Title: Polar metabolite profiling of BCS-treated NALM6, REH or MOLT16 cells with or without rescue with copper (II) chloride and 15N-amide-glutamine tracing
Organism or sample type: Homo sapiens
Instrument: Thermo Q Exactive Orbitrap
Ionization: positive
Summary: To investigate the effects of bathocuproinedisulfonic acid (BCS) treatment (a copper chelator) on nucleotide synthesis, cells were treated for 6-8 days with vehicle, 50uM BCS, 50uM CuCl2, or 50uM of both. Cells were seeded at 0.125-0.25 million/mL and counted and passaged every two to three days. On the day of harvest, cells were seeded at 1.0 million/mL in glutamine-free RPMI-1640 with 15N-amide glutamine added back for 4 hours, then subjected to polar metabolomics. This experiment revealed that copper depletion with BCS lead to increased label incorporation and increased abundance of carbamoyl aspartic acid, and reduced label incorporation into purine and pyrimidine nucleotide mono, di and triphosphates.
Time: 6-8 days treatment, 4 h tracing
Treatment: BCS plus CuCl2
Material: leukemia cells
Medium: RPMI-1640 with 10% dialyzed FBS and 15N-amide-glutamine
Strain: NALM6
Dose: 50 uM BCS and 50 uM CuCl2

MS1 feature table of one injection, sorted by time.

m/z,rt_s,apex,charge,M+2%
441.078,694,1.0e5,-,-
470.113,694,9.6e4,-,-
188.092,694,5.8e4,-,-
334.075,696,4.8e5,1,-
316.065,696,1.2e5,-,-
301.052,696,1.2e5,-,-
290.145,696,9.1e4,-,-
206.055,696,7.4e4,-,-
162.998,696,7.3e4,-,-
414.949,696,7.1e4,-,-
303.031,696,7.0e4,-,-
398.108,696,6.4e4,-,-
507.092,696,6.4e4,-,-
438.984,696,5.7e4,-,-
252.992,697,6.0e5,-,-
482.996,697,2.5e5,-,-
334.983,697,1.9e5,-,-
645.128,697,1.4e5,-,-
196.983,697,1.1e5,-,-
268.966,697,1.1e5,-,-
513.120,697,8.8e4,-,-
406.018,697,7.8e4,1,-
333.999,697,6.5e4,-,-
388.085,697,6.4e4,-,-
350.957,697,5.6e4,-,-
329.044,699,1.8e5,-,-
425.082,699,1.2e5,-,-
412.960,699,1.1e5,-,-
469.000,699,1.1e5,-,-
340.026,699,1.0e5,-,-
468.016,699,8.3e4,-,-
361.086,699,7.6e4,-,-
329.032,699,6.8e4,-,-
512.047,699,6.7e4,-,-
519.103,699,6.4e4,-,-
498.971,699,6.3e4,-,-
211.033,699,5.7e4,-,-
208.170,699,5.1e4,-,-
330.028,700,2.9e5,-,-
408.005,700,1.0e5,-,-
102.091,700,1.0e5,-,-
395.108,700,7.1e4,-,-
261.036,700,6.6e4,-,-
333.987,700,5.2e4,-,-
247.998,700,5.1e4,-,-
231.030,702,1.1e5,-,-
424.087,702,8.7e4,-,-
474.084,703,1.9e5,1,-
340.078,703,1.6e5,-,-
292.065,703,1.5e5,-,-
452.102,703,1.1e5,-,-
343.083,703,1.0e5,-,-
119.090,703,7.8e4,-,-
269.099,705,4.7e5,-,-
469.129,705,1.7e5,-,-
444.378,705,1.3e5,-,-
333.042,705,1.2e5,-,-
485.012,705,1.2e5,-,-
170.118,705,1.0e5,-,-
434.091,705,9.9e4,-,-
175.144,705,5.6e4,-,-
211.169,705,5.2e4,-,-
336.091,706,2.0e5,-,-
310.076,706,8.8e4,-,-
422.092,706,6.7e4,-,-
465.007,706,6.1e4,-,-
335.059,706,5.4e4,-,-
410.072,708,1.8e5,-,-
742.002,708,1.3e5,-,-
364.097,708,1.1e5,-,-
406.096,708,7.1e4,-,-
471.015,708,6.7e4,-,-
427.098,708,6.6e4,-,-
763.980,708,5.9e4,-,-
449.336,708,5.5e4,-,-
382.096,708,5.1e4,-,-
207.061,709,4.6e5,-,-
319.076,709,2.8e5,1,-
162.040,709,2.6e5,-,-
193.009,709,2.3e5,-,-
129.018,709,2.1e5,-,-
444.078,709,2.1e5,-,-
437.091,709,1.8e5,-,-
172.024,709,1.6e5,-,-
238.038,709,1.6e5,-,-
449.033,709,1.6e5,-,-
598.000,709,1.3e5,-,-
291.031,709,1.2e5,-,-
354.101,709,1.1e5,-,-
473.031,709,1.1e5,-,-
414.976,709,1.0e5,-,-
448.050,709,9.9e4,-,-
261.021,709,9.2e4,-,-
377.081,709,8.3e4,-,-
616.159,709,8.0e4,-,-
555.021,709,7.9e4,-,-
229.199,709,7.9e4,-,-
336.003,709,7.8e4,-,-
443.094,709,7.7e4,-,-
344.107,709,7.3e4,-,-
123.100,709,7.1e4,-,-
126.019,709,7.1e4,-,-
219.005,709,6.1e4,-,-
450.066,709,5.9e4,-,-
375.031,709,5.5e4,-,-
229.043,709,5.0e4,-,-
174.998,711,5.7e5,-,-
211.019,711,4.0e5,-,-
359.057,711,3.2e5,-,-
613.155,711,3.0e5,1,-
336.999,711,3.0e5,-,-
255.008,711,3.0e5,-,-
477.084,711,2.6e5,1,-
419.080,711,2.4e5,-,-
487.028,711,2.1e5,-,-
445.039,711,2.0e5,-,-
266.026,711,1.9e5,-,-
332.044,711,1.5e5,-,-
446.093,711,1.5e5,-,-
451.049,711,1.5e5,-,-
268.065,711,1.5e5,-,-
144.029,711,1.3e5,-,-
467.022,711,1.3e5,-,-
467.007,711,1.0e5,-,-
740.009,711,1.0e5,-,-
313.142,711,8.9e4,-,-
410.091,711,8.7e4,-,-
216.050,711,8.5e4,-,-
410.021,711,8.4e4,-,-
472.129,711,8.4e4,-,-
462.054,711,7.9e4,-,-
470.032,711,7.3e4,-,-
270.982,711,6.7e4,-,-
260.039,711,6.7e4,-,-
432.054,711,6.2e4,-,-
264.976,711,5.9e4,-,-
416.965,711,5.6e4,-,-
290.086,711,5.5e4,-,-
319.064,712,3.3e5,-,-
338.070,712,2.9e5,-,-
307.076,712,2.9e5,-,-
360.052,712,2.8e5,-,-
261.071,712,1.5e5,-,-
226.035,712,1.2e5,-,-
641.146,712,1.0e5,-,-
358.981,712,9.7e4,-,-
368.080,712,9.1e4,-,-
245.193,712,8.7e4,-,-
282.000,712,8.4e4,-,-
518.076,712,6.9e4,-,-
289.102,712,6.3e4,-,-
247.004,712,5.9e4,-,-
352.973,712,5.8e4,-,-
302.049,712,5.6e4,-,-
450.086,712,5.2e4,-,-
247.055,714,1.1e5,-,-
323.044,714,1.0e5,-,-
150.128,714,1.0e5,-,-
460.078,714,5.4e4,-,-
189.040,714,5.1e4,-,-
277.102,715,4.7e5,1,-
340.086,715,1.1e5,-,-
355.096,715,1.0e5,-,-
388.047,715,7.9e4,-,-
421.334,715,7.4e4,-,-
200.041,715,7.1e4,-,-
697.049,715,6.8e4,-,-
436.340,715,5.9e4,-,-
481.008,715,5.4e4,-,-
180.094,715,5.4e4,-,-
208.170,715,5.3e4,-,-
366.065,717,3.7e5,1,-
443.051,717,2.6e5,1,-
465.032,717,2.2e5,-,-
363.052,717,1.8e5,-,-
203.150,717,1.7e5,-,-
259.092,717,1.7e5,-,-
248.076,717,1.6e5,-,-
593.080,717,1.4e5,-,-
454.096,717,1.0e5,-,-
590.089,717,1.0e5,-,-
115.039,717,9.2e4,-,-
124.041,717,8.4e4,-,-
197.023,717,6.9e4,-,-
400.087,717,6.6e4,-,-
274.040,717,6.4e4,-,-
126.055,718,5.9e5,1,-
195.025,718,4.1e5,-,-
144.982,718,2.3e5,-,-
358.097,718,1.3e5,-,-
156.991,718,1.3e5,-,-
256.263,718,7.9e4,-,-
345.041,718,7.7e4,-,-
190.972,718,7.6e4,-,-
226.993,718,7.1e4,-,-
338.340,718,6.5e4,-,-
168.990,718,5.9e4,-,-
139.988,718,5.5e4,-,-
115.964,718,5.5e4,-,-
315.066,718,5.2e4,-,-
490.080,718,5.2e4,-,-
123.040,720,5.4e5,1,18
164.067,720,4.3e5,1,15
236.051,720,1.0e5,-,-
82.014,720,8.8e4,-,-
228.975,720,7.4e4,-,-
344.990,720,6.2e4,-,-
158.986,720,5.4e4,-,-
196.026,720,5.2e4,-,-
144.066,721,6.1e5,-,-
352.086,721,3.3e5,1,-
746.096,721,2.1e5,1,-
117.114,721,7.4e4,-,-
162.069,721,5.3e4,-,-
271.053,723,1.7e5,-,-
245.076,724,5.1e5,1,-
285.068,724,9.9e4,-,-
180.095,724,6.4e4,-,-
259.020,726,1.5e5,-,-
433.038,726,7.0e4,-,-
134.967,726,5.7e4,-,-
299.012,727,7.0e4,-,-
427.086,727,6.8e4,-,-
442.097,727,6.1e4,-,-
277.031,727,5.1e4,-,-
428.082,729,2.9e5,1,-
142.939,729,1.5e5,-,-
164.921,729,6.8e4,-,-
312.037,729,6.3e4,-,-
376.086,729,5.8e4,-,-
739.959,730,1.1e5,1,-
201.040,730,7.0e4,-,-
447.022,732,2.5e5,-,-
717.976,732,2.2e5,1,20
337.075,732,2.0e5,-,-
284.059,732,1.6e5,-,-
380.166,732,9.0e4,-,-
530.925,732,5.7e4,-,-
524.970,733,6.0e5,1,9
529.938,733,2.1e5,-,-
523.972,733,1.7e5,-,-
566.977,733,1.1e5,-,-
564.944,733,1.0e5,-,-
523.930,733,9.7e4,-,-
622.932,733,9.3e4,-,-
991.910,733,8.9e4,-,-
562.964,733,7.5e4,-,-
716.980,733,7.2e4,-,-
605.919,733,6.5e4,-,-
215.081,733,5.5e4,-,-
545.941,733,5.1e4,-,-
547.973,735,4.5e5,-,-
97.029,735,1.8e5,-,-
992.908,735,1.6e5,1,-
444.030,735,1.5e5,-,-
525.953,735,1.4e5,-,-
567.920,735,7.6e4,-,-
506.944,736,5.2e5,-,-
384.076,736,2.7e5,1,-
139.018,736,1.7e5,-,-
97.027,736,1.5e5,-,-
529.923,736,1.5e5,-,-
570.949,736,9.2e4,1,-
565.996,736,7.7e4,-,-
256.175,736,5.3e4,-,-
297.055,738,2.8e5,1,14
310.008,738,2.4e5,-,-
176.995,738,1.6e5,-,-
389.031,738,1.3e5,-,-
699.965,738,1.1e5,1,-
406.005,738,8.3e4,-,-
256.030,739,2.2e5,-,-
417.969,739,2.1e5,-,-
292.981,739,1.6e5,-,-
243.026,739,6.4e4,-,-
617.819,741,1.1e5,2,-
314.963,741,1.1e5,-,-
289.979,741,6.9e4,-,-
289.247,741,6.4e4,-,-
127.039,741,5.2e4,-,-
341.002,742,3.7e5,-,-
362.984,742,2.1e5,-,-
264.070,742,1.7e5,-,-
236.998,742,1.2e5,-,-
356.081,742,8.5e4,-,-
274.040,742,5.9e4,-,-
617.944,744,1.2e5,-,-
439.938,744,1.1e5,-,-
286.053,744,9.1e4,-,-
230.990,744,5.9e4,-,-
440.961,744,5.6e4,-,-
193.123,744,5.0e4,-,-
606.084,745,8.1e4,-,-
609.075,747,1.8e5,1,-
400.968,747,5.4e4,-,-
384.966,748,1.0e5,-,-
289.016,750,5.1e4,-,-
128.954,753,5.2e4,-,-
506.957,754,3.8e5,-,-
546.989,754,7.5e4,-,-
114.045,754,6.5e4,-,-
527.942,754,5.7e4,-,-
505.959,756,3.0e5,-,-
529.083,756,7.5e4,-,-
547.988,756,5.8e4,-,-
640.042,756,5.3e4,-,-
378.065,757,1.5e5,-,-
266.050,757,1.3e5,-,-
466.074,757,1.3e5,-,-
528.941,757,7.6e4,-,-
398.994,757,6.2e4,-,-
189.160,759,3.3e5,1,-
307.088,759,2.2e5,-,-
400.087,759,1.9e5,1,-
271.005,759,1.4e5,-,-
618.070,759,1.2e5,-,-
370.075,759,7.7e4,-,-
249.023,759,7.5e4,-,-
988.311,759,7.2e4,-,-
286.979,759,6.7e4,-,-
292.988,759,6.2e4,-,-
382.077,759,6.1e4,-,-
361.039,760,3.5e5,-,-
263.086,760,3.2e5,-,-
383.021,760,3.0e5,1,-
248.039,760,2.2e5,-,-
344.047,760,1.5e5,-,-
705.935,760,1.1e5,-,-
270.102,760,8.5e4,-,-
340.026,760,7.7e4,-,-
405.043,760,6.8e4,-,-
399.091,760,5.4e4,-,-
329.070,762,2.1e5,-,-
302.242,762,8.5e4,-,-
706.221,763,1.1e5,-,-
618.195,763,1.0e5,-,-
244.968,763,7.1e4,-,-
823.927,763,5.4e4,-,-
320.000,765,1.3e5,-,-
706.650,765,6.0e4,-,-
573.046,765,5.8e4,-,-
176.140,765,5.2e4,-,-
424.101,766,3.8e5,1,-
284.990,766,1.9e5,-,-
362.036,766,1.5e5,-,-
407.041,766,1.5e5,-,-
345.049,766,9.8e4,-,-
206.055,766,9.1e4,-,-
706.508,766,9.1e4,-,-
185.129,766,7.7e4,-,-
476.100,766,5.0e4,-,-
464.940,768,1.8e5,1,-
234.077,768,1.7e5,-,-
402.086,768,1.3e5,-,-
259.938,768,1.2e5,-,-
304.022,768,1.2e5,-,-
706.078,768,1.1e5,-,-
706.365,768,1.0e5,-,-
232.042,768,9.4e4,-,-
823.594,768,8.6e4,-,-
483.972,768,8.1e4,-,-
343.026,768,5.7e4,-,-
369.248,769,2.2e5,1,-
463.071,769,1.3e5,-,-
142.948,769,9.1e4,-,-
442.958,769,7.2e4,-,-
214.032,769,5.8e4,-,-
485.053,771,1.7e5,1,-
407.984,771,5.5e4,-,-
480.098,772,3.1e5,1,-
115.087,772,2.0e5,-,-
397.087,772,7.5e4,-,-
70.065,774,6.0e4,-,-
709.644,774,5.1e4,-,-
334.076,775,6.4e5,1,-
321.044,775,6.8e4,-,-
383.936,775,5.7e4,-,-
475.069,775,5.3e4,-,-
511.093,777,7.7e4,-,-
180.972,779,1.3e5,-,-
406.058,779,5.1e4,-,-
473.031,780,5.4e4,-,-
162.962,783,3.0e5,-,-
446.094,783,2.1e5,-,-
451.049,783,7.1e4,-,-
321.964,783,5.5e4,-,-
200.918,783,5.3e4,-,-
184.944,785,1.7e5,-,-
433.038,785,8.1e4,-,-
324.914,785,5.4e4,-,-
302.932,786,5.6e4,-,-
223.020,786,5.4e4,-,-
253.103,788,2.9e5,-,-
339.054,788,1.1e5,-,-
155.047,788,5.2e4,-,-
988.643,789,6.8e4,-,-
178.936,789,5.4e4,-,-
406.005,791,6.1e4,-,-
562.992,791,5.6e4,-,-
156.991,791,5.2e4,-,-
